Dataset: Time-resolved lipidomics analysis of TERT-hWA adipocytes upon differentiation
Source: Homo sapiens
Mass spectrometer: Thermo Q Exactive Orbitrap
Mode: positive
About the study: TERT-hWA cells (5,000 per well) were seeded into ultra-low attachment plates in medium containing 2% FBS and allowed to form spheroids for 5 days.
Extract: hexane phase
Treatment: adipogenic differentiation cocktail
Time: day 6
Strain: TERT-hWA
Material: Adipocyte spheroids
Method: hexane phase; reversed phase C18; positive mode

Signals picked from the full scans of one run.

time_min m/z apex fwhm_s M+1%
33.31 352.8465 3.6e4 41 -
33.31 270.9718 3.5e4 57 -
33.31 334.9158 3.0e4 71 -
33.31 251.9408 1.1e4 38 -
33.31 386.7960 1.0e4 41 -
33.31 351.8551 1.0e4 33 -
33.31 394.9737 9.8e3 33 -
33.31 686.7657 9.2e3 19 -
33.36 381.8998 1.6e4 60 -
33.36 482.8040 1.6e4 46 -
33.36 404.8080 8.9e3 14 -
33.36 702.7451 8.5e3 25 -
33.40 476.8490 2.5e4 38 -
33.40 368.8661 1.1e4 79 -
33.40 606.8066 1.0e4 30 -
33.40 420.9015 1.0e4 35 -
33.40 510.7984 9.5e3 38 -
33.40 364.8627 8.5e3 19 -
33.40 414.8176 8.5e3 14 -
33.40 384.2969 7.7e3 41 -
33.40 276.1450 7.6e3 33 -
33.45 326.9866 1.7e4 74 -
33.45 634.7580 1.2e4 84 -
33.45 328.2132 9.1e3 57 -
33.45 374.2549 7.7e3 27 -
33.49 300.0250 1.3e4 60 -
33.49 373.9690 1.0e4 30 -
33.54 354.9373 1.2e4 87 -
33.54 341.9053 9.7e3 60 -
33.54 384.9169 8.2e3 41 -
33.54 266.2334 7.3e3 25 -
33.58 400.9303 1.5e4 65 -
33.58 464.8758 8.9e3 44 -
33.58 628.7407 7.5e3 19 -
33.63 307.9549 1.5e4 95 -
33.63 622.7843 1.2e4 66 -
33.63 491.8122 1.1e4 93 -
33.63 609.3811 8.1e3 22 -
33.63 572.7271 7.9e3 47 -
33.67 371.8657 1.1e4 44 -
33.67 298.0642 1.0e4 55 -
33.67 348.9203 9.9e3 68 -
33.67 341.9786 9.5e3 25 -
33.67 404.2655 8.1e3 68 -
33.67 468.9176 6.8e3 27 -
33.72 535.3376 1.1e4 46 -
33.72 311.9738 9.8e3 22 -
33.77 403.8329 1.6e4 87 -
33.77 258.9302 1.5e4 85 -
33.77 515.8511 7.3e3 19 -
33.81 484.8955 1.0e4 82 -
33.81 463.8910 9.4e3 66 -
33.81 538.8194 8.9e3 41 -
33.81 624.7313 8.9e3 41 -
33.81 394.8317 8.8e3 52 -
33.81 463.1484 7.9e3 22 -
33.81 293.2109 7.8e3 60 -
33.86 370.9158 1.1e4 76 -
33.90 313.8709 9.4e3 57 -
33.90 268.1920 8.2e3 52 -
33.90 254.1760 8.2e3 66 -
33.90 262.9986 7.6e3 24 -
33.95 376.8213 1.3e4 87 -
33.95 499.3156 1.1e4 57 -
33.95 384.8328 1.0e4 98 -
33.95 410.9514 1.0e4 79 -
33.95 271.1158 7.5e3 24 -
33.95 702.7456 7.4e3 22 -
33.99 584.7003 1.1e4 95 -
33.99 370.8190 1.0e4 79 -
33.99 554.7967 1.0e4 55 -
33.99 353.0004 9.4e3 49 -
33.99 330.1920 9.0e3 68 -
33.99 281.1972 8.4e3 19 -
33.99 273.1090 7.1e3 41 -
34.04 273.9554 1.3e4 76 -
34.04 414.7765 9.1e3 85 -
34.04 376.2343 8.9e3 41 -
34.04 315.2732 8.4e3 57 -
34.04 347.8997 8.2e3 33 -
34.04 388.3430 7.9e3 33 -
34.09 436.8787 1.5e4 52 -
34.09 305.9939 1.1e4 82 -
34.09 525.8653 1.1e4 79 -
34.09 396.8698 1.0e4 68 -
34.09 616.8271 9.2e3 85 -
34.09 391.9198 7.7e3 33 -
34.09 696.7887 7.3e3 16 -
34.13 447.2843 7.4e3 33 -
34.18 348.9333 1.3e4 85 -
34.18 283.8674 9.9e3 87 -
34.18 490.8109 9.3e3 55 -
34.18 557.3501 9.2e3 68 -
34.22 346.2596 8.2e3 63 -
34.22 265.1443 7.3e3 46 -
34.27 389.1678 1.0e4 74 -
34.27 556.7424 9.1e3 14 -
34.36 338.2332 9.8e3 52 -
34.40 390.2498 1.1e4 82 -
34.40 328.1146 7.7e3 38 -
34.40 610.1857 7.5e3 14 -
34.45 638.7572 9.4e3 19 -
34.49 400.1683 8.4e3 22 -
34.49 295.8837 7.6e3 33 -
34.63 379.2526 8.8e3 24 -
34.68 296.1863 8.5e3 38 -
34.72 610.1858 9.5e3 14 -
34.72 394.3539 9.1e3 24 -
